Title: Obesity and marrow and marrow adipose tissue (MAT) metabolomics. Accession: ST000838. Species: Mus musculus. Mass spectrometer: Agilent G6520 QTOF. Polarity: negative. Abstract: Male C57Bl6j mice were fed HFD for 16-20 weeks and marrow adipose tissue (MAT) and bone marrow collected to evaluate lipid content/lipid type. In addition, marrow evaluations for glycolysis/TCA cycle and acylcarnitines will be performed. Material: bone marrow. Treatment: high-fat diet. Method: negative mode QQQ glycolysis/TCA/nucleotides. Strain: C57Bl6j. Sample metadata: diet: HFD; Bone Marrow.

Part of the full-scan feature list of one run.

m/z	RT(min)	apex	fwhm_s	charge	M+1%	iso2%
521.036	5.13	6.8e4	26	1	15	20
396.021	5.13	9.5e3	28	1	11	18
838.400	5.13	7.2e3	24	1	50	14
918.064	5.15	6.5e3	16	1	32	40
668.033	5.16	6.8e3	21	1	19	27
793.049	5.18	3.0e4	21	1	23	32
817.028	5.23	8.5e3	26	1	23	-
543.018	5.28	7.7e4	34	1	15	21
815.031	5.28	2.6e4	26	1	23	-
690.015	5.28	7.4e3	27	1	21	28
837.013	5.35	2.5e4	30	1	23	33
565.000	5.38	8.4e4	45	-	-	-
984.010	5.38	7.3e3	29	1	29	40
418.003	5.40	7.5e4	55	1	12	16
713.994	5.40	1.1e4	43	-	-	-
858.995	5.45	2.9e4	40	1	22	32
566.002	5.45	1.3e4	47	-	-	-
1152.989	5.45	6.6e3	34	1	31	45
711.997	5.48	3.9e4	43	1	18	-
566.997	5.48	1.7e4	48	-	-	-
1005.992	5.51	1.4e4	37	-	-	-
918.950	5.53	6.5e3	44	-	-	-
771.953	5.56	9.3e3	50	-	-	-
271.006	5.58	4.4e5	65	1	7	10
916.953	5.59	9.8e3	47	-	-	-
475.962	5.69	3.6e4	58	-	-	-
769.956	5.69	1.6e4	48	-	-	-
622.959	5.71	2.4e4	53	-	-	-
206.011	5.71	8.8e3	59	-	-	-
141.017	5.73	1.5e4	66	-	-	-
827.914	5.74	1.0e4	50	1	23	93
624.956	5.76	1.3e4	52	1	18	-
477.959	5.78	1.7e4	59	-	-	-
682.914	5.83	1.3e4	54	-	-	-
680.917	5.89	1.4e4	53	-	-	-
740.873	5.91	1.2e4	48	-	-	-
328.964	5.93	3.3e4	66	-	-	-
887.870	5.93	7.9e3	49	-	-	-
535.917	5.94	1.9e4	55	-	-	-
885.873	5.94	6.5e3	49	-	-	-
533.920	5.96	2.2e4	55	-	-	-
738.876	5.96	1.0e4	49	-	-	-
330.961	5.98	1.4e4	67	-	-	-
796.835	6.03	6.5e3	47	1	21	-
593.876	6.04	1.5e4	51	1	13	-
591.879	6.04	1.3e4	52	-	-	-
856.790	6.04	7.8e3	40	-	-	-
388.920	6.06	1.9e4	57	-	-	-
798.832	6.08	1.0e4	48	-	-	-
595.873	6.09	7.1e3	49	1	12	-
181.967	6.11	1.4e5	65	1	4	37
651.835	6.14	1.2e4	46	-	-	-
711.791	6.14	7.8e3	42	-	-	-
386.923	6.16	2.5e4	59	-	-	-
446.879	6.16	2.1e4	49	-	-	-
444.882	6.16	2.0e4	48	-	-	-
649.838	6.16	8.6e3	44	-	-	-
653.832	6.17	7.4e3	45	-	-	-
448.876	6.19	8.6e3	51	-	-	-
709.794	6.22	1.0e4	41	1	13	-
769.749	6.22	7.6e3	39	-	-	-
502.841	6.26	1.1e4	40	1	12	-
767.752	6.26	8.2e3	36	-	-	-
827.705	6.26	7.0e3	29	1	14	55
166.018	6.27	1.6e4	34	1	8	-
504.838	6.27	1.5e4	42	-	-	-
506.835	6.27	8.6e3	41	-	-	-
241.923	6.27	8.3e3	57	-	-	-
248.974	6.29	2.0e4	94	-	-	-
562.797	6.29	1.2e4	37	-	-	-
564.794	6.29	8.6e3	37	-	-	-
560.800	6.31	7.8e3	35	-	-	-
239.926	6.32	1.2e4	56	-	-	-
116.973	6.32	9.5e3	78	-	-	-
218.105	6.34	1.4e4	25	-	-	-
1061.540	6.34	1.1e4	24	1	26	68
620.755	6.34	1.0e4	32	-	-	-
622.753	6.34	9.1e3	31	-	-	-
359.838	6.36	1.3e4	35	-	-	-
1059.543	6.36	1.1e4	23	-	-	-
299.882	6.36	1.0e4	45	-	-	-
796.629	6.37	7.4e3	24	1	34	80
118.051	6.39	2.6e4	123	-	-	-
417.797	6.39	9.0e3	32	-	-	-
680.711	6.39	9.0e3	31	-	-	-
736.671	6.39	6.7e3	29	-	-	-
297.885	6.41	9.9e3	42	-	-	-
678.714	6.41	8.8e3	30	-	-	-
247.042	6.41	8.6e3	97	-	-	-
357.840	6.42	2.3e4	40	1	5	-
355.843	6.42	1.8e4	39	-	-	-
738.669	6.42	7.6e3	29	-	-	-
415.800	6.44	1.3e4	34	-	-	-
475.756	6.44	9.3e3	30	-	-	-
413.802	6.44	8.4e3	34	-	-	-
970.505	6.46	1.3e4	24	1	28	-
524.301	6.46	7.6e3	39	1	29	-
968.508	6.46	7.3e3	21	-	-	-
972.502	6.47	1.4e4	24	1	23	79
591.673	6.49	1.1e4	30	-	-	-
